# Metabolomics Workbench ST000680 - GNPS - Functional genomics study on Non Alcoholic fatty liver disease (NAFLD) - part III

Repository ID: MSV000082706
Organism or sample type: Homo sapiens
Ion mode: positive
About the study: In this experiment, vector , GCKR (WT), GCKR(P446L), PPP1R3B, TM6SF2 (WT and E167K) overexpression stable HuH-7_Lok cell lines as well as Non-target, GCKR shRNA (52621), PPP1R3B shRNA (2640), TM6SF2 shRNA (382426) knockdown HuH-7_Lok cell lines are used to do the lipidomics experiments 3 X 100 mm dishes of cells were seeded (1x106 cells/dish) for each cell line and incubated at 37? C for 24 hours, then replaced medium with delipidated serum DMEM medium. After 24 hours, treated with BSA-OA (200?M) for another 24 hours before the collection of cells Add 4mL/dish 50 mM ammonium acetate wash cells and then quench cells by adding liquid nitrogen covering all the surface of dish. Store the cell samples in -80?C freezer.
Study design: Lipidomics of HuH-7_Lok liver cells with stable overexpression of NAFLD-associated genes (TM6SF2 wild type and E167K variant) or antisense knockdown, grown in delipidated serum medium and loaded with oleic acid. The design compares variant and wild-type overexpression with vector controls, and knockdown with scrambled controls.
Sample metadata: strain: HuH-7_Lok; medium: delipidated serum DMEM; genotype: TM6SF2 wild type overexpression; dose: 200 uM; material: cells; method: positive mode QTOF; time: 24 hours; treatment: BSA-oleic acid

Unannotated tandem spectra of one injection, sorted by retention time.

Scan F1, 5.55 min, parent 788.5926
184.0733 / 138;
730.5394 / 999;
788.5927 / 253

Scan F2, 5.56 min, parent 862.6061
184.0724 / 112;
520.5095 / 23;
538.5201 / 39;
602.5285 / 33;
677.5366 / 23;
731.5343 / 44;
804.5552 / 999;
862.6083 / 339

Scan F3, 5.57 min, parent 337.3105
59.0640 / 999;
97.1057 / 111;
119.0828 / 123;
121.0974 / 93;
291.2686 / 336;
320.2357 / 151

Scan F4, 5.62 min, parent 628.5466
237.2222 / 53;
265.2567 / 21;
311.2580 / 336;
312.2610 / 31;
328.2726 / 37;
329.2697 / 114;
339.2899 / 824;
340.2987 / 64;
341.2923 / 52;
341.3098 / 22;
498.4158 / 129;
575.5063 / 737;
593.5124 / 999;
610.4589 / 35;
611.5280 / 349;
628.5445 / 609

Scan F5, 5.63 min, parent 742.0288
146.9824 / 23;
184.0727 / 999;
185.0766 / 21;
476.3086 / 40;
536.4753 / 29;
547.4666 / 31;
558.4520 / 23;
569.4544 / 111;
570.4525 / 75;
693.4474 / 125;
694.4526 / 108;
730.5394 / 862;
731.5419 / 753;
740.2199 / 25;
742.0285 / 269

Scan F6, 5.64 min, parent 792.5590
184.0732 / 111;
339.2905 / 999;
603.5338 / 37;
757.5386 / 71;
775.5511 / 248;
792.5602 / 804

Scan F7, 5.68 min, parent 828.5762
184.0718 / 391;
185.0734 / 42;
327.2902 / 45;
339.2892 / 999;
353.3049 / 22;
375.2896 / 744;
387.2949 / 33;
476.3047 / 41;
547.4762 / 54;
574.2864 / 28;
709.4277 / 61;
730.5414 / 72;
768.4481 / 21;
768.4772 / 72;
768.5066 / 40;
769.4695 / 37;
770.5400 / 62;
775.5313 / 59;
793.5391 / 180;
810.5945 / 940;
811.5000 / 49;
811.5428 / 339

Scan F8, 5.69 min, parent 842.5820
59.0626 / 15;
184.0728 / 59;
337.2759 / 31;
339.2903 / 154;
363.2876 / 71;
365.3023 / 62;
389.3046 / 131;
391.3194 / 33;
625.5128 / 10;
626.5234 / 74;
653.5381 / 19;
755.5143 / 9;
757.5685 / 9;
783.5727 / 10;
784.5753 / 18;
789.5652 / 8;
806.5933 / 11;
807.5529 / 35;
808.5897 / 37;
824.5739 / 36;
825.5590 / 126;
842.5797 / 999

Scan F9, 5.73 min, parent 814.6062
184.0726 / 115;
629.5443 / 52;
756.5543 / 999;
814.6023 / 364

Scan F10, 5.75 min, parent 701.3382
184.0729 / 999;
559.4680 / 90;
559.4854 / 249;
560.4703 / 970;
560.4941 / 605

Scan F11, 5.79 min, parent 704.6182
86.0977 / 36;
124.9999 / 86;
184.0729 / 999;
185.0754 / 457;
686.5693 / 184;
702.3322 / 83

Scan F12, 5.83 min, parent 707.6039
124.9995 / 37;
184.0728 / 999;
185.0760 / 288;
186.0773 / 21;
705.2870 / 47

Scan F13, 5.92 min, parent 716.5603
184.0728 / 135;
252.2701 / 44;
264.2689 / 225;
282.2791 / 26;
506.4935 / 70;
518.4954 / 263;
520.5162 / 23;
536.5068 / 335;
554.5054 / 21;
554.5209 / 27;
573.4861 / 110;
574.4932 / 200;
575.4924 / 999;
681.5068 / 25;
698.5568 / 663;
707.5306 / 29

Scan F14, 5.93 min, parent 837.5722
651.5348 / 108;
652.5392 / 999;
706.5438 / 20

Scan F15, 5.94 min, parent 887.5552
184.0726 / 30;
341.3069 / 71;
627.5333 / 999;
745.5686 / 30;
756.5540 / 142;
887.5660 / 356

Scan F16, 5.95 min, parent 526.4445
99.0477 / 43;
123.1169 / 24;
201.1889 / 93;
255.1969 / 244;
257.2091 / 999;
283.2202 / 138;
283.2305 / 37;
285.2361 / 166;
309.2427 / 148;
309.2583 / 38;
311.2459 / 115;
311.2564 / 250;
491.4170 / 642

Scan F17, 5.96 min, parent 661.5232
264.2673 / 94;
280.2660 / 43;
502.4979 / 359;
520.5098 / 999;
600.4776 / 28;
643.5114 / 139;
661.5284 / 677

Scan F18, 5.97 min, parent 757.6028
86.0973 / 29;
124.9999 / 70;
184.0732 / 999;
185.0761 / 409;
755.1409 / 105

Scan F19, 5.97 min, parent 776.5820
184.0722 / 116;
591.5409 / 74;
604.5327 / 8;
635.5039 / 214;
718.5417 / 127;
718.6015 / 7;
732.5754 / 14;
757.5826 / 7;
776.5794 / 999

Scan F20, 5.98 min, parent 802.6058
184.0729 / 139;
744.5534 / 999

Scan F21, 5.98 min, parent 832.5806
184.0730 / 151;
732.5571 / 251;
745.5354 / 7;
745.5663 / 7;
832.5870 / 999

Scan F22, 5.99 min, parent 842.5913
184.0727 / 213;
185.0792 / 60;
339.2891 / 803;
341.2996 / 71;
341.3221 / 51;
365.3246 / 42;
387.2840 / 43;
389.3049 / 396;
623.5019 / 184;
625.5409 / 55;
732.5640 / 60;
756.5490 / 61;
757.5440 / 121;
783.5627 / 124;
783.5924 / 119;
784.5750 / 999;
807.5722 / 47;
807.5862 / 78;
825.5509 / 328;
825.5987 / 77;
825.6101 / 48;
842.5818 / 715

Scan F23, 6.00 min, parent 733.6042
86.0979 / 38;
125.0003 / 93;
184.0732 / 999;
184.9624 / 27;
185.0758 / 426;
497.3446 / 27;
550.4912 / 25;
731.2192 / 141

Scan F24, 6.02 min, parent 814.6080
184.0726 / 106;
341.3054 / 31;
342.3089 / 37;
627.5320 / 109;
628.5380 / 170;
629.5375 / 876;
673.5074 / 36;
756.5522 / 999

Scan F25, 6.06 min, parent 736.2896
184.0733 / 999;
185.0764 / 422;
186.0775 / 428;
187.0811 / 105;
732.5723 / 52;
733.5460 / 47

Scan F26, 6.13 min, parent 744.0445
146.9840 / 39;
184.0727 / 687;
476.3005 / 20;
476.3264 / 34;
478.3229 / 41;
549.4645 / 27;
549.5141 / 22;
550.4919 / 33;
571.4810 / 70;
572.4765 / 70;
602.5151 / 32;
602.5587 / 23;
603.5262 / 86;
695.4434 / 27;
695.4645 / 48;
696.4530 / 31;
696.4812 / 61;
732.5543 / 999;
733.5584 / 696;
744.0464 / 329

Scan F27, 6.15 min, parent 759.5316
86.0983 / 31;
125.0003 / 75;
184.0733 / 999;
185.0762 / 443;
523.3611 / 22;
757.1503 / 125

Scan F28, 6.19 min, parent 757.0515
124.9983 / 24;
146.9783 / 27;
184.0729 / 999;
185.0756 / 37;
571.4671 / 56;
572.4630 / 48;
598.4925 / 25;
695.4615 / 44;
696.4520 / 24;
721.4609 / 36;
722.4641 / 21;
722.4836 / 45;
732.5148 / 40;
732.5540 / 296;
733.5567 / 186;
733.5938 / 32;
734.5651 / 26;
754.5383 / 315;
755.5513 / 272;
757.0500 / 221

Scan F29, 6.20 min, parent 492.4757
224.2356 / 64;
236.2371 / 470;
236.2651 / 16;
252.2655 / 47;
254.2466 / 98;
264.2669 / 174;
282.2796 / 22;
474.4702 / 31;
492.4811 / 999

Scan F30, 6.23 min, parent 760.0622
86.0978 / 28;
125.0000 / 69;
184.0731 / 999;
185.0761 / 278;
186.0778 / 22;
757.1492 / 33

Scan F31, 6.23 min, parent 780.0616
146.9804 / 93;
184.0728 / 725;
185.0753 / 82;
476.3159 / 50;
575.4935 / 62;
575.5128 / 42;
591.5233 / 54;
591.5482 / 65;
597.4828 / 749;
624.4952 / 44;
638.5207 / 63;
721.4817 / 967;
721.5638 / 164;
733.5712 / 70;
734.5557 / 50;
758.5762 / 999;
759.5737 / 525;
759.6083 / 190;
760.5800 / 242

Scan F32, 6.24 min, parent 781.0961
146.9811 / 205;
184.0716 / 174;
185.0740 / 37;
504.3318 / 58;
575.4927 / 107;
575.5149 / 60;
576.5029 / 134;
591.5382 / 126;
592.5477 / 118;
597.4857 / 999;
598.4772 / 107;
598.5114 / 31;
721.4824 / 930;
722.4767 / 323;
722.5075 / 161;
758.5908 / 72;
759.5729 / 129;
760.5618 / 141;
761.5804 / 34;
778.0682 / 113

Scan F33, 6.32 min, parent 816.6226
184.0732 / 111;
630.5538 / 26;
631.5604 / 111;
675.5317 / 61;
758.5707 / 999

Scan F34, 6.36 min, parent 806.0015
184.0740 / 259;
185.0771 / 26;
623.4982 / 54;
649.5174 / 94;
650.5262 / 34;
746.5668 / 128;
746.6014 / 28;
747.4677 / 35;
747.5718 / 999;
748.5582 / 30;
748.5980 / 20;
784.5858 / 23;
785.5820 / 69;
785.6112 / 39;
786.6283 / 23

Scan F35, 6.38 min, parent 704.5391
184.0725 / 71;
523.5276 / 44;
524.5342 / 104;
540.5358 / 22;
541.5380 / 55;
542.5403 / 155;
563.5039 / 999;
704.5341 / 757

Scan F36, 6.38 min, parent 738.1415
164.0049 / 85;
184.0759 / 471;
185.0712 / 246;
186.0754 / 45;
575.5171 / 120;
597.4658 / 999;
597.4914 / 285;
695.4317 / 88;
695.4559 / 66;
695.4791 / 110

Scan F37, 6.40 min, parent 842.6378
184.0730 / 106;
657.5681 / 20;
784.5857 / 999;
842.6382 / 223

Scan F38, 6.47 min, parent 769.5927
339.2906 / 29;
340.2937 / 56;
341.2959 / 46;
580.5397 / 88;
626.5245 / 254;
627.5272 / 239;
628.5310 / 999

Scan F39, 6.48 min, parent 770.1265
184.0735 / 123;
339.2939 / 50;
340.2925 / 60;
341.2980 / 53;
342.2993 / 32;
580.5416 / 76;
581.5345 / 36;
626.5223 / 194;
627.5256 / 249;
628.5284 / 999;
629.5323 / 262

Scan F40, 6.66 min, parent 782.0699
184.0735 / 288;
599.5031 / 49;
640.5414 / 33;
723.4963 / 74;
760.5872 / 999;
761.5900 / 220;
762.5913 / 93

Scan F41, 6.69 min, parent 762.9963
124.9992 / 45;
184.0731 / 999;
185.0761 / 299;
186.0776 / 125;
760.1551 / 25

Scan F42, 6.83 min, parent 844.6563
184.0736 / 109;
786.6033 / 999;
844.6535 / 229

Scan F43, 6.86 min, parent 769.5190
339.2894 / 135;
340.2933 / 125;
626.5291 / 22;
627.5349 / 256;
628.5374 / 999

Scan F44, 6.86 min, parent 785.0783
125.0001 / 35;
184.0727 / 999;
185.0753 / 50;
627.5143 / 34;
628.5383 / 84;
782.0772 / 22

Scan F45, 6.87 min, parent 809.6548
184.0721 / 220;
185.0771 / 5;
604.5350 / 8;
625.5055 / 7;
626.5159 / 40;
668.5536 / 11;
749.5239 / 5;
750.5208 / 40;
786.6025 / 25;
791.6323 / 11;
806.9901 / 11;
807.0553 / 7;
809.6488 / 999

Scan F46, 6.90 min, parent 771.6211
184.0732 / 55;
339.2893 / 22;
340.2931 / 39;
341.2973 / 43;
342.3053 / 29;
628.5385 / 224;
629.5397 / 217;
630.5462 / 999

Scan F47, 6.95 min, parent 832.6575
184.0731 / 112;
604.5371 / 24;
774.6035 / 999;
832.6489 / 344

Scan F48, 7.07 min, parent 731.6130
184.0733 / 999;
185.0824 / 93;
285.3005 / 30;
313.2891 / 74;
550.5453 / 42;
551.5391 / 42;
551.5570 / 160;
551.5856 / 42;
568.5688 / 127;
569.5728 / 231;
569.6058 / 28;
589.5183 / 43;
590.5149 / 258;
590.5373 / 176;
591.4973 / 43;
591.5286 / 428;
591.5662 / 43

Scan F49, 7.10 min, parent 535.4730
252.2701 / 84;
253.2706 / 88;
264.2685 / 933;
265.2714 / 999;
270.2771 / 22;
271.2830 / 24;
282.2794 / 119;
283.2834 / 137;
505.5222 / 78;
517.5172 / 255;
533.8260 / 23

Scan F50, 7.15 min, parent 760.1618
125.0019 / 28;
184.0728 / 999;
185.0752 / 36;
618.5520 / 143;
619.5601 / 103

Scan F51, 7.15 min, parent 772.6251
184.0710 / 120;
629.5513 / 83;
630.5507 / 147;
631.5580 / 999

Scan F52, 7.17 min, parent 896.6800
184.0723 / 109;
711.6097 / 100;
755.6028 / 37;
812.6088 / 52;
812.6340 / 58;
813.6215 / 999;
838.6345 / 460;
896.6833 / 184

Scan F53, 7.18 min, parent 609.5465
309.2421 / 42;
310.2439 / 22;
311.2595 / 334;
312.2613 / 361;
337.2727 / 230;
338.2769 / 276;
339.2896 / 90;
340.2916 / 124;
574.4927 / 999;
592.5016 / 205

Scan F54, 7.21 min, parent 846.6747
184.0726 / 106;
705.5843 / 37;
788.6158 / 999;
846.6663 / 260

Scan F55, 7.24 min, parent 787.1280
124.9988 / 33;
184.0728 / 999;
185.0764 / 103

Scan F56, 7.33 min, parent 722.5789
579.5325 / 100;
580.5386 / 154;
581.5403 / 999

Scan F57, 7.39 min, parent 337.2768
57.0785 / 62;
59.0625 / 999;
67.0581 / 85;
119.0816 / 45;
133.1008 / 48;
263.2406 / 67

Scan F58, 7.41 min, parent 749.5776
184.0712 / 52;
605.5489 / 39;
606.5516 / 210;
607.5541 / 198;
608.5609 / 816;
749.5842 / 999

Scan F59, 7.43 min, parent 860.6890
184.0720 / 98;
632.5729 / 24;
677.5499 / 35;
801.5309 / 36;
802.6317 / 999;
860.6808 / 253

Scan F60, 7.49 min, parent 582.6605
83.0854 / 22;
257.2520 / 25;
283.2204 / 38;
285.2426 / 28;
309.2410 / 180;
311.2574 / 289;
313.2745 / 999;
326.3094 / 32;
339.2862 / 108;
547.4708 / 628;
549.4841 / 80;
564.5524 / 68;
565.4847 / 61

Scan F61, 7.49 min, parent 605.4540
159.0830 / 15;
193.0401 / 13;
205.0381 / 14;
213.1613 / 20;
215.1404 / 20;
215.1525 / 19;
223.0501 / 66;
241.0639 / 23;
243.1724 / 17;
271.2046 / 77;
279.1163 / 197;
297.1258 / 33;
325.2772 / 15;
335.1791 / 173;
343.0905 / 27;
493.1961 / 21;
513.4686 / 22;
549.2546 / 41;
587.5079 / 90;
603.3796 / 13;
603.6245 / 16;
605.4522 / 999

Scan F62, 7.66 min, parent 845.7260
184.0726 / 194;
666.6373 / 38;
787.5937 / 74;
787.6689 / 999;
828.6716 / 27;
845.7147 / 202

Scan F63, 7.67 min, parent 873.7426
184.0743 / 138;
185.0766 / 22;
688.6368 / 44;
814.6893 / 108;
815.6916 / 999;
816.6468 / 22;
873.7398 / 142
